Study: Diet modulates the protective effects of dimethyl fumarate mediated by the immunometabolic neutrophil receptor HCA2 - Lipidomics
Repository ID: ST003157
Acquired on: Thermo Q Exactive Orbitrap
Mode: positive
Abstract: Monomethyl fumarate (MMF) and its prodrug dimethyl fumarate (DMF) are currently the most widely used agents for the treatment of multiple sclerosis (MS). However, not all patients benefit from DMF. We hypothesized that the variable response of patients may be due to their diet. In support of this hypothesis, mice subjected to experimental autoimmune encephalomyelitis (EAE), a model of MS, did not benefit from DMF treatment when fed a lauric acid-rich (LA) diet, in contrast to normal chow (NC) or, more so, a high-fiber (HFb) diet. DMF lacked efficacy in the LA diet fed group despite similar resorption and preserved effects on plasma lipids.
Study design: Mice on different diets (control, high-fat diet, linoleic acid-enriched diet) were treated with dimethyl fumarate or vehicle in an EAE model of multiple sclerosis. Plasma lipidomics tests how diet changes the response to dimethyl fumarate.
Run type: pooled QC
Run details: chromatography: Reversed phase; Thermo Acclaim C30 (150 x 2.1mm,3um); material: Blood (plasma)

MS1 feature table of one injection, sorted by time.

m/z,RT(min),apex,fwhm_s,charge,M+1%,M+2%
1637.148,10.40,1.3e6,22,-,-,-
2013.448,10.40,1.0e6,18,1,111,-
1516.126,10.46,1.1e7,12,1,81,95
792.588,10.46,1.1e7,16,1,57,-
843.583,10.46,8.0e6,15,1,54,-
1504.165,10.46,6.5e6,12,-,-,-
1567.140,10.46,5.2e6,15,-,-,-
757.622,10.46,4.7e6,16,-,-,-
1530.179,10.46,4.3e6,22,-,-,-
1579.652,10.46,3.6e6,25,1,77,-
1528.164,10.46,3.1e6,29,1,79,-
1610.135,10.46,2.7e6,22,1,77,-
1560.123,10.46,2.6e6,25,2,144,-
2350.721,10.46,2.5e6,15,-,-,-
1649.153,10.46,2.4e6,25,1,121,-
1661.154,10.46,2.3e6,23,-,-,-
1199.865,10.46,2.1e6,26,2,138,-
1586.135,10.53,1.1e7,15,1,91,-
1910.937,10.53,6.7e6,14,1,182,-
2340.236,10.53,5.7e6,11,-,-,-
2339.730,10.53,5.2e6,14,-,-,-
1960.447,10.53,3.8e6,18,-,-,-
1428.854,10.53,3.3e6,14,-,-,-
2346.711,10.53,2.6e6,14,-,-,-
2326.229,10.53,1.7e6,14,1,174,-
822.599,10.59,1.2e7,18,1,57,-
1531.653,10.59,1.2e7,14,2,95,-
1921.930,10.59,6.2e6,14,2,235,-
1151.363,10.59,5.8e6,14,-,-,-
2338.724,10.59,2.2e6,14,-,-,-
1957.425,10.59,2.1e6,14,-,-,-
2312.730,10.59,2.0e6,14,1,111,-
1909.930,10.59,1.8e6,14,-,-,-
1970.435,10.59,1.5e6,18,-,-,-
1542.645,10.65,1.2e7,14,1,66,-
1924.443,10.65,1.0e7,14,-,-,-
2315.229,10.65,1.0e7,10,2,157,-
1162.856,10.65,9.1e6,14,-,-,-
783.637,10.70,9.8e6,13,1,53,-
1949.952,10.70,7.2e6,10,-,-,-
1949.454,10.70,6.9e6,14,-,-,-
1568.660,10.70,5.7e6,10,1,58,-
1961.451,10.70,3.9e6,18,-,-,-
1961.956,10.70,3.8e6,14,-,-,-
2352.735,10.70,3.0e6,18,1,169,-
1938.961,10.70,2.5e6,14,-,-,-
2353.235,10.70,2.4e6,18,2,212,-
1562.133,10.70,1.7e6,22,-,-,-
2378.748,10.76,7.1e6,17,-,-,-
2404.270,10.76,6.9e6,22,-,-,-
1998.964,10.76,6.2e6,10,-,-,-
1480.886,10.76,5.2e6,13,1,69,-
795.610,10.82,1.2e7,18,-,-,-
2417.266,10.82,9.2e6,12,1,83,50
2405.778,10.82,8.9e6,12,1,89,63
2000.981,10.82,8.9e6,12,-,-,-
2013.487,10.82,8.8e6,12,1,48,-
757.624,10.82,8.5e6,15,1,36,-
792.556,10.82,8.4e6,12,-,-,-
603.535,10.82,7.8e6,15,1,49,-
2000.478,10.82,7.5e6,12,1,114,65
2011.972,10.82,7.0e6,15,1,118,-
1612.150,10.82,7.0e6,12,1,62,50
2023.471,10.82,6.4e6,18,1,92,-
1602.145,10.82,5.9e6,15,1,98,-
2406.272,10.82,5.6e6,12,-,-,-
812.686,10.82,5.1e6,15,-,-,-
1619.685,10.82,5.1e6,18,-,-,-
2426.754,10.82,4.3e6,12,1,226,-
2824.578,10.82,3.2e6,9,-,-,-
810.769,10.82,2.9e6,15,-,-,-
819.583,10.82,2.7e6,12,-,-,-
2821.562,10.82,1.7e6,12,-,-,-
1637.159,10.82,1.7e6,18,-,-,-
2024.981,10.87,9.8e6,15,2,153,-
2451.768,10.87,9.2e6,15,2,151,-
2418.781,10.87,7.0e6,12,1,66,-
815.615,10.87,4.3e6,15,-,-,-
2433.784,10.87,3.6e6,8,-,-,-
820.618,10.90,1.2e7,18,1,60,-
1631.181,10.90,9.4e6,15,2,163,-
2035.975,10.90,9.2e6,15,2,147,-
1226.887,10.90,9.0e6,15,1,42,-
1227.391,10.90,5.8e6,15,-,-,-
2046.974,10.90,5.6e6,11,2,251,-
2427.265,10.90,5.2e6,12,2,186,-
2455.783,10.90,4.5e6,15,-,-,-
2022.463,10.90,4.2e6,15,2,149,-
2439.761,10.90,3.2e6,18,2,179,-
2465.773,10.90,3.2e6,8,-,-,-
821.588,10.90,2.9e6,15,2,93,-
2833.555,10.90,2.4e6,12,1,108,-
2044.464,10.90,2.0e6,11,-,-,-
2052.955,10.90,1.0e6,11,-,-,-
1642.675,10.95,1.2e7,11,1,91,31
1238.381,10.95,1.1e7,11,-,-,-
1237.379,10.95,8.2e6,8,-,-,-
1647.656,10.95,3.6e6,14,1,74,-
2081.965,10.95,3.2e6,8,-,-,-
1213.374,10.95,2.6e6,18,-,-,-
732.589,10.95,1.5e6,15,-,-,-
796.618,11.00,7.4e6,21,1,49,-
1636.159,11.00,2.5e6,21,-,-,-
2393.277,11.05,1.1e7,27,-,-,-
2404.769,11.05,8.6e6,22,-,-,-
1999.474,11.05,6.8e6,28,2,152,-
1608.186,11.05,6.8e6,30,-,-,-
718.536,11.05,4.0e6,16,1,44,-
577.517,11.05,2.6e6,13,-,-,-
2422.770,11.05,2.0e6,18,-,-,-
2002.982,11.05,2.0e6,36,-,-,-
1580.198,11.05,1.9e6,18,-,-,-
1599.651,11.11,7.7e6,10,1,85,-
1572.024,11.11,5.2e6,16,1,104,-
786.828,11.11,3.8e6,16,-,-,-
2461.765,11.11,2.8e6,19,-,-,-
2017.957,11.11,2.1e6,22,-,-,-
757.564,11.11,1.8e6,19,-,-,-
2028.481,11.11,1.5e6,21,-,-,-
1571.980,11.17,7.5e6,16,1,94,-
1964.991,11.17,7.4e6,16,2,337,-
2752.584,11.17,7.4e6,12,-,-,-
1572.408,11.17,7.1e6,16,1,101,-
2753.088,11.17,6.4e6,9,-,-,-
2372.786,11.17,4.8e6,12,-,-,-
2762.579,11.17,4.5e6,12,1,193,-
2765.080,11.17,3.7e6,12,-,-,-
393.043,11.17,3.6e6,16,2,41,-
393.293,11.17,3.2e6,16,-,-,-
2378.262,11.17,2.6e6,19,1,77,-
262.085,11.17,2.0e6,12,-,-,-
269.918,11.17,1.6e6,12,-,-,-
1975.976,11.21,6.3e6,16,2,249,-
2773.068,11.21,4.4e6,12,2,169,-
787.485,11.21,3.9e6,19,-,-,-
2762.075,11.21,3.2e6,12,1,216,-
1984.967,11.21,2.4e6,23,-,-,-
264.527,11.21,2.0e6,16,-,-,-
1583.185,11.26,1.1e7,19,2,137,-
1986.968,11.26,9.9e6,19,2,230,-
1190.392,11.26,7.7e6,23,2,129,-
2368.268,11.26,2.5e6,16,2,189,-
1604.191,11.26,1.9e6,13,1,120,-
818.603,11.32,1.2e7,29,1,50,-
1585.655,11.32,4.4e6,10,1,84,-
797.589,11.32,3.4e6,59,2,107,-
1560.196,11.32,2.7e6,19,1,95,39
1606.681,11.32,2.4e6,14,1,87,33
2021.470,11.32,2.3e6,13,2,147,-
1611.154,11.32,1.7e6,26,-,-,-
1592.171,11.32,1.1e6,14,-,-,-
1201.381,11.36,1.2e7,20,2,151,-
605.550,11.36,1.0e7,17,1,47,-
1576.123,11.36,5.7e6,19,1,121,92
1628.668,11.36,3.2e6,14,-,-,-
1597.649,11.36,3.0e6,10,1,52,-
1651.167,11.36,2.8e6,10,1,100,-
882.604,11.36,2.8e6,14,-,-,-
1629.170,11.36,2.7e6,14,-,-,-
790.532,11.36,2.3e6,14,-,-,-
2023.457,11.36,1.7e6,10,-,-,-
2024.941,11.36,1.6e6,10,-,-,-
1616.162,11.36,9.2e5,34,-,-,-
809.648,11.43,1.1e7,17,-,-,-
824.557,11.43,4.7e6,24,1,44,-
1662.162,11.43,3.4e6,21,1,104,59
809.085,11.43,3.0e6,21,-,-,-
1468.889,11.43,1.8e6,14,1,102,-
1235.378,11.43,1.8e6,17,2,165,-
1674.162,11.43,1.5e6,14,-,-,-
1213.375,11.43,1.4e6,17,2,163,-
820.582,11.43,1.3e6,14,1,76,-
749.507,11.43,1.3e6,17,-,-,-
811.664,11.43,1.2e6,14,-,-,-
832.641,11.43,8.4e5,14,-,-,-
795.574,11.43,7.1e5,14,-,-,-
1247.876,11.43,6.2e5,14,-,-,-
1730.144,11.43,5.8e5,14,1,159,-
832.581,11.49,1.1e7,20,1,52,-
944.558,11.49,2.3e6,14,1,47,-
771.642,11.49,1.6e6,14,-,-,-
866.539,11.49,1.3e6,14,-,-,-
1269.871,11.49,1.1e6,14,-,-,-
611.542,11.49,8.4e5,14,-,-,-
782.570,11.55,7.3e6,60,1,49,-
745.623,11.55,3.3e6,17,1,49,-
806.568,11.55,2.0e6,64,1,48,-
780.552,11.55,1.1e6,60,-,-,-
871.663,11.55,1.1e6,27,-,-,-
718.575,11.60,1.2e7,17,1,47,-
748.586,11.60,1.0e7,17,1,44,-
1530.147,11.60,4.5e6,24,1,87,-
766.537,11.60,4.1e6,13,-,-,-
844.619,11.60,4.1e6,13,-,-,-
835.667,11.60,3.8e6,17,-,-,-
758.606,11.60,1.0e6,13,-,-,-
864.573,11.60,9.6e5,36,-,-,-
770.607,11.65,9.3e6,17,1,43,-
1580.160,11.65,8.4e6,21,1,96,51
1644.191,11.65,7.3e6,17,1,130,-
